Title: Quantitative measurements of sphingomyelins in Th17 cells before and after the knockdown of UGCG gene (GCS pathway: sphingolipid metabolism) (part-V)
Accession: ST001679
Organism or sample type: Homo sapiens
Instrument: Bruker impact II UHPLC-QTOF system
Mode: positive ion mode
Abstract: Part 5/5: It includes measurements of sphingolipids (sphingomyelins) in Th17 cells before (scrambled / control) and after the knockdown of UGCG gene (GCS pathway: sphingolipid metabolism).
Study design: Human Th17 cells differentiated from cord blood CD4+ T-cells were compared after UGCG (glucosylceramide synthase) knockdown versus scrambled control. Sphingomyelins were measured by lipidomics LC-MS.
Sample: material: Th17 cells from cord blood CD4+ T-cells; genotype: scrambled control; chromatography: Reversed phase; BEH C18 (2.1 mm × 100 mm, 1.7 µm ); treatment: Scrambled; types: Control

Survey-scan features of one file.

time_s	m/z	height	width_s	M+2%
200	555.426	9.7e2	6	-
201	377.324	9.6e3	7	6
201	564.362	1.6e3	7	-
201	389.266	1.4e3	11	-
201	521.381	1.3e3	5	-
201	548.367	1.1e3	7	-
201	871.434	9.8e2	4	-
201	499.369	1.7e3	4	-
201	393.238	1.6e3	11	-
201	355.280	1.4e3	11	-
201	335.220	1.1e3	7	-
202	636.420	2.8e3	7	-
202	373.175	1.5e3	4	-
202	477.356	1.4e3	5	-
202	333.298	6.0e3	14	-
202	507.099	2.5e3	4	-
202	504.340	2.4e3	4	-
202	509.097	1.6e3	4	-
202	520.315	1.5e3	3	-
202	326.248	9.8e2	4	-
203	350.324	3.4e3	14	-
203	422.345	3.3e3	6	-
203	444.255	1.0e3	5	-
203	510.353	1.0e3	5	-
203	583.321	4.1e3	4	-
203	455.342	1.7e3	5	-
203	405.319	1.3e3	7	-
203	892.652	1.2e3	4	-
203	383.274	1.0e3	5	-
204	848.626	1.8e3	5	-
204	655.501	1.6e3	12	-
204	465.200	1.0e3	4	-
204	460.277	1.8e3	4	-
204	433.330	1.3e3	5	-
204	430.237	1.1e3	13	-
205	428.238	5.4e3	10	-
205	508.373	3.4e3	5	-
205	405.348	2.8e3	6	-
205	342.371	2.4e3	4	-
205	365.758	2.2e3	6	-
205	361.293	1.5e3	5	-
205	804.600	3.0e3	5	14
205	369.345	1.9e3	5	-
205	531.488	1.7e3	6	-
205	475.426	9.8e2	5	-
206	412.264	1.1e4	7	10
206	312.360	4.5e3	5	-
206	430.179	2.1e3	7	56
206	775.446	1.5e3	5	64
206	392.334	1.2e3	6	-
206	699.529	1.1e3	3	-
206	330.225	9.7e2	5	-
206	755.496	9.0e3	5	34
206	440.310	5.2e3	4	-
206	464.311	5.0e3	4	-
206	372.270	4.0e3	4	-
206	1066.773	2.9e3	4	34
206	411.267	2.6e3	7	-
206	754.499	2.2e3	5	-
206	311.292	1.9e3	5	-
206	260.238	1.1e3	4	-
206	344.313	1.0e3	8	-
207	760.574	4.4e3	5	14
207	738.525	3.3e3	5	-
207	295.297	2.9e3	4	-
207	471.205	1.6e3	11	-
207	504.231	1.5e3	5	-
207	598.485	1.3e3	5	-
207	513.142	1.0e3	10	-
207	717.549	2.8e3	5	-
207	255.230	2.0e3	10	-
207	672.417	1.3e3	9	-
207	436.244	1.2e3	6	-
208	694.461	4.5e3	5	11
208	399.392	4.5e3	5	-
208	427.241	1.5e3	11	-
208	554.173	3.4e3	4	53
208	646.407	1.6e3	9	-
208	468.291	1.5e3	8	-
208	458.382	1.5e3	4	-
208	375.321	1.3e3	5	-
208	537.147	1.2e3	4	-
208	484.264	1.1e3	10	-
208	402.283	1.0e3	4	-
209	371.099	1.1e4	4	23
209	524.368	7.5e3	5	-
209	353.339	6.3e3	5	-
209	554.460	2.8e3	5	-
209	383.328	1.8e3	7	-
209	356.068	9.7e2	3	-
209	672.522	8.2e3	6	11
209	355.068	2.4e3	5	-
209	575.102	1.9e3	3	53
209	519.135	1.7e3	3	33
209	676.451	1.6e3	7	-
210	414.355	3.0e3	5	-
210	418.278	9.8e2	4	-
210	371.360	2.7e3	5	-
210	300.287	1.6e3	4	-
211	628.496	1.1e4	5	9
211	369.381	5.4e3	5	-
211	406.241	2.9e3	5	-
211	449.223	1.9e3	9	-
211	392.291	1.6e3	5	-
211	638.400	1.1e3	6	-
211	458.270	9.8e2	6	-
211	474.244	9.6e2	5	-
211	518.365	3.3e3	4	12
211	488.281	2.7e3	4	20
211	370.329	2.5e3	4	-
211	504.255	2.5e3	4	24
211	539.295	2.4e3	4	-
211	523.322	2.3e3	4	-
211	386.377	2.2e3	8	-
212	376.318	1.3e3	5	-
212	636.456	1.3e3	5	-
212	777.541	9.9e2	5	-
212	392.310	1.5e3	6	-
212	539.048	1.0e3	3	-
212	799.555	1.0e3	5	-
213	510.433	3.3e3	4	-
213	755.529	2.0e3	5	-
213	427.300	1.5e3	5	-
213	443.273	1.5e3	5	-
213	608.388	1.2e3	7	-
213	428.371	9.9e2	6	-
213	548.423	9.7e2	6	-
214	719.529	4.0e3	5	16
214	427.387	3.8e3	4	-
214	612.500	2.2e3	4	-
214	449.369	1.9e3	5	-
214	600.473	1.4e3	4	-
214	509.697	1.1e3	3	-
214	400.375	1.0e3	5	-
214	465.342	4.4e3	5	13
214	666.431	2.1e3	6	-
214	733.516	2.0e3	5	-
214	400.355	1.5e3	6	-
214	679.475	1.2e3	4	-
214	470.213	9.8e2	3	-
215	711.502	2.8e3	4	-
216	546.350	4.1e3	4	-
216	562.324	3.4e3	5	15
216	388.391	1.6e3	5	-
216	273.006	1.3e3	231	-
216	387.213	9.9e2	7	-
216	385.376	4.3e3	5	-
216	689.489	3.2e3	5	-
217	667.476	3.9e3	5	-
217	473.300	2.8e3	5	-
217	550.384	2.4e3	5	-
217	355.068	2.3e3	5	-
217	278.243	2.0e3	8	-
217	359.210	1.9e3	6	-
217	457.326	1.3e3	5	-
217	371.099	7.3e3	5	31
217	230.210	5.4e3	4	-
217	577.444	1.2e3	5	-
217	294.238	1.0e3	4	-
217	361.208	9.6e2	9	-
218	272.256	7.5e3	4	-
218	645.464	4.2e3	5	-
218	680.447	3.1e3	5	-
218	466.407	2.5e3	5	-
218	568.475	2.4e3	5	-
218	282.277	1.9e3	5	-
218	670.507	1.3e3	4	-
218	411.248	1.1e3	6	-
218	375.205	1.1e3	4	-
218	318.183	1.1e3	9	-
218	408.306	2.2e3	4	-
218	398.246	1.6e3	5	-
218	636.420	1.3e3	6	-
218	367.222	9.8e2	6	-
219	678.468	9.4e3	6	-
219	424.280	6.9e3	4	-
219	623.450	4.6e3	5	-
219	435.366	1.8e3	5	-
219	368.218	1.2e3	34	-
219	360.291	1.1e3	4	-
219	325.319	6.7e3	5	-
219	417.333	1.6e3	5	-
219	428.268	1.1e3	6	-
220	504.303	2.9e3	4	-
220	445.117	1.9e3	4	32
220	505.307	1.6e3	4	31
220	464.310	1.5e3	4	-
220	526.286	1.3e3	4	-
220	716.425	1.1e3	5	-
220	666.467	1.0e3	15	-
220	619.754	9.6e2	6	-
221	408.366	8.9e3	5	7
221	391.339	7.0e3	5	-
221	601.437	4.4e3	5	-
221	519.446	2.8e3	4	-
221	694.462	9.6e3	5	12
221	353.188	4.1e3	4	45
221	497.464	3.4e3	5	-
221	626.481	1.3e3	5	-
221	535.420	1.2e3	4	-
221	239.235	1.1e3	4	-
221	606.968	9.9e2	5	-
222	353.264	9.7e3	4	-
222	579.424	5.6e3	4	-
222	313.271	4.6e3	4	-
222	722.495	3.2e3	9	18
222	582.454	1.8e3	4	-
222	331.282	3.8e3	5	-
222	270.277	2.9e3	5	-
222	566.379	1.8e3	4	-
222	406.249	1.3e3	5	-
223	557.410	5.1e3	4	-
223	369.295	1.6e3	5	-
223	706.519	1.4e3	8	-
223	606.466	1.1e3	6	-
223	347.313	1.0e4	5	4
223	364.340	6.0e3	5	-
223	401.206	2.4e3	7	-
223	524.449	1.8e3	5	-
223	357.297	1.8e3	10	-
223	405.355	1.5e3	4	-
224	447.156	3.3e3	4	-
224	326.206	2.6e3	36	-
224	520.469	1.0e3	11	-
224	395.253	5.2e3	5	-
224	379.279	3.5e3	5	-
224	538.428	2.0e3	5	-
224	408.305	1.7e3	4	-
225	424.280	6.9e3	4	-
225	325.269	4.8e3	5	-
225	535.398	3.5e3	5	-
225	554.459	1.2e3	9	-
225	303.287	9.6e3	5	-
225	513.384	3.7e3	4	-
225	341.243	2.4e3	6	-
225	598.486	1.1e3	7	-
226	320.313	1.6e3	4	-
226	832.560	1.1e3	6	-
226	664.451	3.7e3	7	-
226	494.402	2.3e3	4	-
226	810.549	1.4e3	7	-
226	281.244	1.3e3	6	-
227	491.371	2.5e3	5	-
227	370.254	2.3e3	7	-
227	348.271	3.7e3	6	-
227	510.434	1.4e3	8	-
227	481.290	1.1e3	9	-
227	387.213	9.7e2	10	-
228	594.410	6.2e3	4	9
228	507.322	2.0e3	4	-
228	534.247	1.8e3	4	-
228	226.986	1.7e3	158	-
228	518.273	1.3e3	4	-
228	406.242	1.3e3	5	-
228	398.246	2.5e3	5	21
228	450.376	2.0e3	4	-
228	591.445	1.3e3	5	-
228	920.682	1.0e3	4	-
229	382.272	2.0e3	5	-
229	469.358	1.6e3	5	-
229	788.534	1.5e3	6	-
229	466.407	1.3e3	9	-
229	379.222	2.3e3	4	-
229	447.345	1.2e3	5	-
229	242.879	9.8e2	25	-
230	510.389	5.6e3	4	-
230	703.535	5.4e3	6	11
230	363.249	2.6e3	5	-
230	766.523	2.2e3	7	-
230	876.656	1.8e3	4	-
230	411.306	1.6e3	8	-
230	620.425	6.7e3	7	14
230	664.505	1.0e3	6	-
231	466.326	7.6e3	4	-
231	406.351	1.4e3	5	-
231	422.381	1.1e3	9	-
231	532.375	1.1e3	8	-
231	340.391	7.2e3	5	-
231	458.249	5.7e3	4	24
231	442.275	4.7e3	5	10
231	420.293	2.6e3	5	-
231	700.448	1.5e3	6	-
231	355.203	1.5e3	4	-
231	767.023	1.5e3	6	-
231	355.068	1.2e3	5	-
232	371.099	4.4e3	4	19
232	649.120	2.6e3	4	65
232	716.423	2.0e3	5	22
232	744.508	1.8e3	7	-
232	832.631	1.7e3	5	-
232	445.118	1.6e3	4	-
232	362.332	1.3e3	7	-
232	223.061	1.1e3	4	-
232	396.289	2.6e3	6	-
232	788.605	2.3e3	5	-
232	405.354	9.6e2	8	-
233	413.321	8.9e3	5	5
233	429.295	6.7e3	4	13
233	722.495	5.2e3	6	-
233	412.261	4.8e3	4	-
233	395.253	4.5e3	4	-
233	357.297	3.4e3	4	-
233	391.339	2.8e3	5	-
233	374.307	2.6e3	4	-
233	379.279	2.1e3	5	-
233	393.183	1.8e3	11	-
233	356.295	1.7e3	5	-
233	378.355	9.7e2	9	-
233	213.182	3.7e3	5	-
233	592.417	1.1e3	5	-
233	383.252	9.7e2	6	-
234	372.254	4.4e3	11	-
234	361.329	3.7e3	9	-
234	722.996	1.5e3	7	-
234	468.342	3.4e3	4	-
234	744.579	3.1e3	4	-
234	700.481	1.5e3	7	-
234	367.278	1.2e3	5	-
234	625.584	1.2e3	4	-
235	647.565	1.8e3	4	-
235	577.741	1.4e3	4	-
235	415.222	1.3e3	5	-
235	835.583	1.1e3	5	-
235	691.486	2.9e3	5	27
235	452.516	2.6e3	5	-
235	675.512	2.3e3	5	-
235	563.066	1.4e3	5	-
235	484.321	9.8e2	4	-
236	395.289	2.7e3	5	-
236	548.391	2.0e3	4	-
236	379.316	2.0e3	4	-
236	813.570	1.5e3	4	-
236	568.475	1.5e3	7	-
236	678.970	1.1e3	7	-
236	646.440	3.4e3	6	-
236	700.553	3.1e3	5	16
237	791.557	2.7e3	4	-
237	533.715	2.1e3	4	-
237	241.250	2.0e3	6	-
237	283.261	1.7e3	6	-
237	971.556	3.4e3	5	32
237	382.344	2.7e3	5	-
238	395.386	2.3e3	6	-
238	579.467	1.3e3	5	-
238	433.340	1.0e3	4	-
238	656.526	4.2e3	4	-
238	769.544	3.6e3	4	-
238	519.040	1.8e3	5	-
238	656.956	1.1e3	7	-
239	747.531	4.5e3	5	-
239	353.243	1.7e3	5	-
239	489.689	1.6e3	5	-
239	328.318	1.2e3	4	-
240	284.292	8.2e3	11	-
240	504.364	2.0e3	4	-
240	656.455	1.5e3	7	-
240	387.212	1.0e3	10	-
240	725.518	5.5e3	5	-
241	612.500	4.2e3	5	-
241	497.194	1.4e3	6	90
241	490.024	9.9e2	4	-
241	422.115	1.7e3	5	105
241	480.422	1.5e3	6	-
242	408.196	7.8e3	6	56
242	703.505	7.2e3	5	-
242	382.175	3.5e3	4	49
242	301.208	1.8e3	3	-
242	279.227	1.7e3	4	-
242	455.330	1.6e3	5	-
242	471.305	1.4e3	5	-
242	646.475	1.2e3	3	-
242	579.425	1.2e3	5	-
242	430.178	1.1e3	4	-
242	398.149	1.1e3	4	-
242	343.147	9.7e2	4	-
242	463.141	3.2e3	4	93
242	341.148	1.8e3	3	-
242	672.456	1.5e3	6	-
242	617.505	9.7e2	2	-
243	681.491	8.8e3	5	-
243	568.474	5.4e3	5	-
243	310.233	3.0e3	14	-
243	382.105	2.1e3	109	-
243	379.279	1.4e3	4	-
243	357.297	1.4e3	3	-
243	626.515	1.2e3	5	-
243	334.329	1.0e3	4	-
243	439.315	1.8e3	4	-
243	455.288	1.3e3	5	-
243	742.563	9.6e2	4	-
244	365.299	2.0e3	4	-
244	439.375	1.3e3	6	-
244	659.479	9.4e3	5	-
244	399.323	4.8e3	5	-
244	401.338	2.5e3	4	-
244	439.292	2.0e3	3	-
244	315.286	1.9e3	5	-
244	381.274	1.6e3	4	-
244	523.336	1.4e3	6	-
244	308.051	1.1e3	54	-
